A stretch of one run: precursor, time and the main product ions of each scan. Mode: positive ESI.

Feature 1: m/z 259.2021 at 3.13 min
{"msms": [[259.202,100],[227.176,9],[210.149,5],[209.165,19],[117.139,6],[115.075,3],[111.044,7],[100.112,77],[83.086,3]]}

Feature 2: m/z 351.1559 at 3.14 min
{"msms": [[351.156,100],[334.130,5],[333.145,26],[333.107,5],[319.129,12],[315.132,4],[307.166,3],[305.147,4],[305.110,2],[301.118,7],[291.133,6],[289.154,3],[287.132,3],[287.098,3],[277.118,3],[273.124,4],[261.125,2],[256.119,2],[173.096,2],[163.076,2],[145.101,3],[125.060,2],[111.044,3],[99.045,5],[97.065,3],[87.044,3],[86.097,3],[83.049,2]]}

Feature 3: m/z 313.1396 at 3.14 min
{"msms": [[313.143,100],[296.114,68],[295.166,33],[295.129,89],[281.150,32],[281.113,85],[278.103,39],[277.109,47],[267.135,36],[263.105,61],[253.120,46],[250.107,45],[249.077,29],[236.093,31],[235.111,48],[222.113,32],[214.080,32],[208.097,38],[203.107,38],[193.099,69],[177.090,44],[161.096,38],[151.076,36],[147.081,30],[127.039,48],[124.076,42],[109.065,32],[105.070,38]]}

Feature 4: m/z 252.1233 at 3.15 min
{"msms": [[252.123,22],[234.112,5],[234.077,5],[220.097,5],[206.118,100],[192.102,29],[146.097,59],[135.081,6],[120.081,5],[119.073,8]]}

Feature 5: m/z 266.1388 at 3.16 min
{"msms": [[266.139,100],[252.087,4],[249.122,4],[248.128,68],[248.092,5],[234.112,17],[234.077,4],[230.138,3],[230.118,11],[220.132,6],[220.097,5],[216.102,6],[206.118,8],[206.081,6],[204.103,3],[202.123,6],[199.061,3],[192.102,5],[190.087,3],[188.107,9],[188.071,2],[178.087,3],[174.092,3],[162.091,2],[129.055,3],[113.060,9],[99.044,3],[97.029,3]]}

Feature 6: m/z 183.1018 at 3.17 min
{"msms": [[183.101,67],[165.091,94],[155.107,29],[151.039,7],[147.081,28],[141.959,6],[141.091,14],[137.096,71],[137.060,8],[127.076,22],[125.096,6],[125.060,100],[123.081,72],[123.044,20],[119.086,26],[113.964,13],[109.101,20],[109.065,17],[105.070,7],[99.044,99],[97.065,50],[95.086,40],[95.049,14],[93.070,41],[85.065,7],[83.049,6],[81.070,18],[79.055,8]]}

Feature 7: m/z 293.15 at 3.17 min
{"msms": [[293.150,100],[276.124,2],[275.139,10],[275.103,3],[265.155,1],[261.124,5],[249.160,2],[248.127,2],[247.146,3],[247.109,1],[243.113,1],[233.131,2],[233.092,1],[232.097,1],[231.150,2],[229.134,1],[220.122,1],[220.097,1],[217.099,2],[216.104,1],[206.105,18],[159.117,1],[159.081,1],[146.060,4],[138.092,1],[136.076,3],[130.086,5],[124.076,2]]}

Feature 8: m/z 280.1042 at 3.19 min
{"msms": [[280.104,84],[248.078,13],[220.083,39],[206.067,14],[188.057,100],[160.062,4],[136.062,34],[113.023,12]]}

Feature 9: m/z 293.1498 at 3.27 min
{"msms": [[293.150,100],[276.124,3],[275.139,16],[275.104,4],[261.124,9],[261.088,2],[249.161,2],[248.128,3],[247.147,2],[247.108,1],[243.114,3],[243.077,2],[233.130,3],[230.118,1],[227.118,2],[219.113,2],[173.096,2],[161.108,1],[159.081,2],[158.060,1],[154.050,3],[152.071,1],[146.082,1],[146.060,1],[136.076,5],[130.086,14],[124.076,2],[85.029,2]]}

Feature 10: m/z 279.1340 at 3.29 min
{"msms": [[279.135,100],[262.145,3],[262.107,4],[261.160,5],[261.123,25],[247.144,14],[247.108,20],[235.145,11],[234.113,5],[233.166,7],[233.128,4],[229.098,32],[219.113,3],[216.103,4],[203.119,8],[202.123,3],[201.103,3],[192.103,6],[188.107,5],[174.091,4],[173.095,4],[149.024,5],[147.092,15],[146.096,7],[136.100,5],[124.076,3],[120.081,4],[99.044,4]]}

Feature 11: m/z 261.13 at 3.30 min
{"msms": [[243.114,3],[213.124,6],[130.086,100],[104.053,38]]}

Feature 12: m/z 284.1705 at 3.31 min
{"msms": [[267.144,19],[161.081,6],[133.086,16],[117.055,100],[89.060,18]]}

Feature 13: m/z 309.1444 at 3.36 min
{"msms": [[309.145,100],[292.114,9],[291.171,7],[291.134,30],[277.157,4],[277.118,20],[277.040,4],[275.111,4],[274.107,5],[273.120,5],[264.123,4],[263.138,6],[259.108,5],[249.123,8],[246.112,5],[245.119,5],[231.113,7],[203.107,4],[189.091,4],[175.112,4],[161.096,4],[157.101,4],[138.092,18],[137.060,4],[133.101,4],[124.076,5],[86.096,4],[84.081,5]]}

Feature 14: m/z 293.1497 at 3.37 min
{"msms": [[293.150,100],[276.122,4],[275.139,41],[261.124,13],[258.113,3],[257.128,3],[249.160,1],[249.124,3],[248.128,3],[247.144,5],[243.113,2],[233.130,4],[230.118,2],[229.136,3],[219.114,1],[203.119,3],[159.117,2],[159.092,1],[150.092,2],[146.081,2],[145.101,1],[139.039,1],[138.091,4],[136.076,2],[133.101,2],[124.076,2],[120.081,2],[95.049,1]]}

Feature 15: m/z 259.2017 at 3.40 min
{"msms": [[259.202,100],[242.175,95],[241.192,4],[227.176,7],[146.118,45],[142.032,6],[129.091,19],[123.081,10],[119.086,15],[115.075,4],[114.092,79],[111.044,4],[100.076,5],[97.065,5],[96.081,6],[93.070,3],[91.054,3],[79.054,4]]}

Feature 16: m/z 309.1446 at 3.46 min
{"msms": [[309.145,100],[292.118,18],[291.169,11],[291.134,44],[277.155,5],[277.118,22],[274.109,5],[264.123,16],[263.140,17],[259.108,5],[249.124,12],[246.113,8],[245.131,9],[231.115,11],[203.105,7],[199.112,5],[189.091,4],[185.096,5],[173.097,5],[166.087,11],[159.081,5],[145.102,4],[124.076,6],[120.081,15],[116.071,5],[98.060,18],[86.096,5],[84.045,7]]}

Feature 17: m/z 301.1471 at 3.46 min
{"msms": [[301.148,100],[284.112,3],[283.107,6],[265.105,3],[177.091,3],[171.085,3],[161.096,3],[151.075,4],[147.081,4],[133.101,3],[126.055,4],[123.081,6],[119.085,4],[115.095,3],[114.091,4],[111.044,3],[109.065,3],[107.086,3],[105.070,4],[97.065,3],[95.086,4],[95.049,4],[93.070,3],[89.060,3],[86.097,4],[85.028,3],[84.081,4],[83.049,3]]}

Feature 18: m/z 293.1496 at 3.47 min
{"msms": [[293.150,100],[276.124,2],[275.139,35],[275.104,2],[261.124,11],[257.130,4],[249.160,3],[248.128,3],[247.145,7],[243.113,4],[233.131,3],[231.150,3],[229.156,2],[219.117,2],[217.134,1],[216.103,2],[215.119,1],[169.050,1],[152.071,2],[146.081,5],[142.087,2],[127.039,4],[120.081,2],[117.055,2],[99.044,2],[97.065,2],[87.044,2],[85.029,5]]}

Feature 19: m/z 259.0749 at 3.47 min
{"msms": [[259.074,5],[227.049,4],[199.054,5],[170.027,25],[142.032,100],[123.081,8],[119.086,11],[114.037,7],[80.050,6]]}

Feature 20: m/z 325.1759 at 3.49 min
{"msms": [[325.176,100],[308.113,4],[307.165,20],[307.127,7],[293.150,5],[293.113,7],[290.103,2],[289.155,26],[279.170,2],[279.132,3],[275.139,4],[275.103,2],[265.151,2],[265.120,3],[263.176,46],[262.107,2],[247.145,2],[233.128,2],[231.150,2],[222.137,2],[216.126,2],[215.120,7],[189.139,2],[179.118,56],[127.039,3],[124.076,6],[85.029,3]]}

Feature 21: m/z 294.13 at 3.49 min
{"msms": [[294.133,67],[276.123,100],[262.107,3],[258.112,4],[248.128,11],[230.118,20],[216.102,3],[202.123,3]]}

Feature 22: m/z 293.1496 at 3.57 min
{"msms": [[293.150,100],[276.123,2],[275.139,26],[261.124,6],[261.087,2],[248.128,4],[247.144,4],[243.114,3],[233.131,2],[230.118,2],[204.139,4],[202.124,2],[169.050,2],[165.055,2],[146.081,54],[140.071,3],[137.060,2],[136.076,4],[127.039,2],[120.081,18],[86.060,6],[85.029,4]]}

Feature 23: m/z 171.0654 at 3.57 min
{"msms": [[171.066,8],[153.127,8],[153.091,36],[153.055,9],[153.001,6],[139.075,13],[139.039,18],[135.081,17],[125.096,36],[125.060,12],[113.023,100],[111.081,36],[111.044,64],[109.101,16],[109.065,8],[107.086,48],[97.065,24],[97.029,7],[95.086,11],[95.049,11],[93.070,26],[91.055,7],[89.071,44],[85.029,26],[83.086,15],[83.049,21],[81.070,14],[79.055,20]]}

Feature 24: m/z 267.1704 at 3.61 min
{"msms": [[267.171,100],[250.107,4],[249.160,21],[249.125,11],[235.109,7],[231.150,33],[221.132,7],[207.115,5],[203.156,6],[185.081,8],[180.102,11],[171.065,6],[143.070,23],[141.055,6],[139.039,15],[133.086,5],[129.055,26],[125.060,13],[120.081,11],[119.070,4],[115.076,5],[111.044,32],[101.060,16],[99.044,6],[95.049,5],[89.060,15],[83.049,6],[75.044,9]]}

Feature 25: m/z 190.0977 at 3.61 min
{"msms": [[190.098,100],[172.087,12],[155.070,2],[145.076,1],[127.075,1]]}

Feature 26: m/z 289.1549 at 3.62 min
{"msms": [[289.157,34],[271.008,4],[257.129,100],[229.134,11],[214.110,3],[176.092,13],[144.066,5],[116.071,3],[86.097,7]]}

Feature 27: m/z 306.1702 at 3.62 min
{"msms": [[306.169,100],[288.253,2],[288.160,13],[288.124,2],[274.145,16],[274.035,3],[271.117,1],[262.181,3],[260.166,3],[256.134,10],[246.113,1],[235.108,3],[228.139,6],[228.102,1],[214.087,2],[205.085,2],[193.086,1],[178.122,1],[175.088,1],[173.060,1],[143.085,1],[119.086,2],[99.044,1],[96.081,10],[95.086,3],[86.060,1],[84.081,1],[81.070,3]]}

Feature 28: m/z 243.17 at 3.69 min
{"msms": [[243.171,9],[130.086,100],[86.097,23]]}

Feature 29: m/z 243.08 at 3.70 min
{"msms": [[130.086,100],[86.097,23]]}

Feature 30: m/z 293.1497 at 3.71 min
{"msms": [[293.152,100],[276.122,4],[275.139,13],[275.108,7],[261.124,20],[258.113,2],[249.160,3],[248.128,5],[247.144,4],[243.113,5],[233.131,5],[230.116,2],[215.122,3],[206.104,3],[187.111,2],[187.088,2],[183.102,3],[165.091,4],[163.087,3],[159.117,2],[159.080,2],[139.075,7],[129.091,3],[107.086,2],[97.065,4],[95.049,15],[93.070,2],[85.065,2]]}

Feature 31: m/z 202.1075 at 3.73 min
{"msms": [[202.107,10],[170.081,29],[160.097,65],[156.066,9],[143.070,3],[142.086,100],[142.050,5],[128.071,27],[114.055,14],[100.076,11],[100.039,20],[96.044,13]]}

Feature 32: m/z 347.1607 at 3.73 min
{"msms": [[347.161,30],[315.134,100],[287.139,4],[283.108,6],[255.113,5],[242.105,6],[241.097,18]]}

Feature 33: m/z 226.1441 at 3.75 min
{"msms": [[226.144,41],[209.080,4],[208.132,12],[208.096,11],[194.117,4],[194.081,13],[180.175,7],[180.101,6],[166.086,15],[166.050,4],[152.143,6],[152.107,4],[148.074,3],[138.091,7],[135.081,3],[125.096,66],[124.075,6],[107.086,15],[103.075,6],[102.055,100],[97.101,42],[95.085,4],[91.054,4],[84.081,6],[83.085,5],[83.049,4],[81.070,17],[79.055,11]]}

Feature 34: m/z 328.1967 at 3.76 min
{"msms": [[311.170,15],[177.112,6],[161.081,8],[133.086,16],[117.055,100],[99.044,17],[89.060,26]]}

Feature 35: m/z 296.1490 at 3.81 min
{"msms": [[296.149,100],[279.131,2],[278.175,4],[278.139,21],[278.103,7],[264.123,62],[264.089,3],[260.129,4],[250.144,2],[250.108,3],[246.112,9],[246.077,2],[236.165,15],[236.128,10],[236.092,3],[232.097,12],[222.149,5],[218.118,9],[218.082,4],[204.102,15],[197.045,21],[190.123,2],[190.086,3],[176.107,6],[169.050,7],[162.092,2],[127.039,12],[113.060,3]]}

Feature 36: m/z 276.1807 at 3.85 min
{"msms": [[258.170,26],[241.108,5],[240.160,58],[226.144,36],[223.097,8],[212.092,6],[170.082,4],[167.071,3],[163.076,9],[144.066,5],[139.039,6],[135.080,4],[134.081,100],[129.055,16],[125.096,29],[116.071,38],[107.086,7],[102.055,52],[101.060,6],[97.101,19],[88.039,12],[86.060,7],[84.045,7],[83.086,5],[81.070,4],[79.054,5]]}

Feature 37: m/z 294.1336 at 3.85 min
{"msms": [[294.134,51],[276.123,13],[262.108,100],[248.128,3],[234.113,7],[230.082,5],[216.102,3],[202.087,10],[189.078,4],[188.071,6],[180.102,4],[174.092,6],[160.076,5],[120.081,5]]}

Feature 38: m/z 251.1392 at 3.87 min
{"msms": [[251.141,12],[237.051,9],[191.119,7],[180.102,100],[163.076,5],[121.065,4],[120.081,93]]}

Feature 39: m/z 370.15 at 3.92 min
{"msms": [[370.151,34],[353.161,20],[353.121,52],[352.141,34],[338.124,27],[335.150,36],[335.113,59],[334.129,20],[324.145,18],[320.113,30],[317.139,33],[317.102,25],[307.119,28],[306.135,20],[292.119,24],[289.143,22],[289.107,33],[253.070,35],[239.055,54],[215.107,19],[211.060,31],[179.034,100],[169.050,26],[155.034,65],[127.039,24],[111.044,28],[101.060,19],[99.044,20]]}

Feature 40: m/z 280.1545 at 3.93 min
{"msms": [[280.155,100],[266.102,6],[262.180,3],[262.144,40],[262.109,6],[248.129,33],[248.092,9],[234.148,3],[234.112,5],[230.118,24],[230.083,4],[223.120,3],[220.133,6],[220.097,5],[213.076,4],[206.117,4],[202.122,6],[202.087,3],[192.101,4],[188.107,6],[188.071,3],[178.086,12],[160.076,4],[153.055,3],[149.024,3],[139.039,8],[110.071,3],[86.097,5]]}

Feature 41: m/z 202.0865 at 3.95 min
{"msms": [[202.087,29],[184.076,7],[170.060,9],[167.107,3],[160.076,100],[153.091,5],[144.044,3],[143.073,5],[125.096,3],[111.044,3],[109.101,3],[107.086,5]]}

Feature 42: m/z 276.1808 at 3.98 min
{"msms": [[258.170,29],[244.096,4],[243.997,7],[241.107,9],[240.160,30],[226.144,27],[223.130,5],[223.097,32],[223.062,6],[213.112,7],[199.096,8],[198.150,6],[195.101,5],[181.086,16],[163.076,13],[137.060,20],[135.080,7],[134.081,100],[125.096,27],[120.081,9],[116.071,36],[107.086,13],[102.055,67],[97.101,18],[88.039,12],[83.086,6],[81.070,6],[79.055,8]]}

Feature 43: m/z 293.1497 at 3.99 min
{"msms": [[293.150,100],[276.123,6],[275.175,2],[275.139,11],[261.124,6],[248.128,8],[247.143,4],[233.129,2],[230.118,4],[215.105,3],[204.138,5],[201.088,2],[187.112,5],[177.090,2],[173.096,3],[163.112,3],[161.096,2],[159.117,3],[159.081,2],[145.101,3],[136.076,5],[133.101,2],[131.086,2],[124.076,33],[122.060,8],[119.086,3],[107.085,2],[105.070,2]]}

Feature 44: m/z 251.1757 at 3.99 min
{"msms": [[251.176,100],[233.165,65],[205.170,15],[163.123,3],[117.055,9]]}

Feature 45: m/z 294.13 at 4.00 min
{"msms": [[294.133,56],[276.163,6],[276.123,11],[262.107,100],[248.126,4],[244.096,4],[234.112,9],[230.082,10],[220.134,7],[216.101,3],[202.086,10],[189.078,3],[188.071,19],[174.091,5],[160.075,4]]}

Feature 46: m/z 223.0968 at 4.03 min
{"msms": [[223.096,34],[191.070,10],[181.086,4],[167.071,7],[163.076,91],[151.076,5],[147.081,11],[145.065,6],[137.060,74],[135.081,100],[121.065,6],[119.086,5],[117.070,3],[109.065,7],[107.086,72],[105.070,6],[93.070,4],[91.054,8],[81.070,8],[79.054,6]]}

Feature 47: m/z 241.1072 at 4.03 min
{"msms": [[223.097,30],[181.086,24],[163.076,31],[153.091,4],[137.060,100],[135.081,20],[121.065,3],[109.065,4],[107.086,10],[81.070,4]]}

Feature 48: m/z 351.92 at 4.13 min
{"msms": [[351.918,8],[334.891,7],[302.865,5],[292.881,24],[291.897,100],[212.979,28]]}

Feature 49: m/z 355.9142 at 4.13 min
{"msms": [[355.914,8],[338.888,6],[306.861,5],[296.877,24],[295.893,100],[214.977,28]]}

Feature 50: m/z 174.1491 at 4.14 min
{"msms": [[174.149,7],[157.122,5],[156.139,23],[139.112,100],[132.066,4],[121.101,66],[114.128,8],[114.092,5],[114.055,3],[111.117,20],[100.112,30],[100.076,15],[97.101,59],[97.065,28],[95.086,22],[93.070,39],[86.060,12],[83.086,3],[83.049,12],[81.070,47],[79.054,12]]}

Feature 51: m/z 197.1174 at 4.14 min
{"msms": [[197.117,8],[179.107,14],[161.096,8],[137.096,8],[137.060,100],[133.101,4],[127.039,9],[125.060,24],[111.044,3],[109.065,7],[81.070,9]]}

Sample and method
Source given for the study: environmental samples
Instrument: Q Exactive
Setting: coral reef, Moorea
Extract: solid-phase extraction (PPL)
Material: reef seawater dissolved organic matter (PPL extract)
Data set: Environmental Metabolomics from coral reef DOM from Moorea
